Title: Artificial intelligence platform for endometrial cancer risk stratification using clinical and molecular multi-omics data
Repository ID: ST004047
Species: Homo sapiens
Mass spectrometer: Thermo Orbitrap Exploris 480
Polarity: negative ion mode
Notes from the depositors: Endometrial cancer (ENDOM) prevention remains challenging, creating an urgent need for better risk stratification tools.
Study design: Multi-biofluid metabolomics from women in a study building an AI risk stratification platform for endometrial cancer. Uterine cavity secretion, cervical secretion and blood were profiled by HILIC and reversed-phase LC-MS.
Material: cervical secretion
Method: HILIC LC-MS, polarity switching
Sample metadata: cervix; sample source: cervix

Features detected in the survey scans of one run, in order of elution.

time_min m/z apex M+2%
5.45 72.993 7.4e5 -
5.45 149.046 7.2e5 -
5.45 128.072 4.5e5 -
5.45 1009.967 3.3e5 -
5.45 354.178 3.1e5 -
5.45 377.067 2.6e5 -
5.45 392.183 2.4e5 -
5.47 189.088 3.2e6 -
5.47 75.009 2.0e6 -
5.47 173.057 1.4e6 -
5.47 155.046 3.4e5 -
5.48 103.040 1.5e6 -
5.48 624.144 4.3e5 -
5.49 182.057 3.1e6 -
5.49 209.141 3.3e5 -
5.49 379.172 2.9e5 -
5.49 623.161 2.3e5 -
5.50 196.073 5.3e5 -
5.50 219.093 2.2e5 -
5.51 366.095 3.7e5 -
5.52 185.093 1.2e6 -
5.52 157.098 3.6e5 -
5.52 1005.973 2.2e5 -
5.53 175.072 2.3e6 -
5.53 154.966 1.0e6 -
5.53 1018.922 8.1e5 16
5.53 73.029 6.1e5 -
5.53 1039.978 5.6e5 -
5.53 242.044 4.6e5 -
5.53 96.960 4.4e5 -
5.53 260.044 3.3e5 -
5.53 253.094 2.9e5 -
5.53 307.067 2.9e5 -
5.53 304.077 2.7e5 -
5.54 131.046 1.6e6 -
5.54 290.136 4.5e5 -
5.55 215.067 4.7e5 -
5.55 245.078 2.4e5 -
5.57 145.014 2.9e6 -
5.57 929.886 3.1e5 -
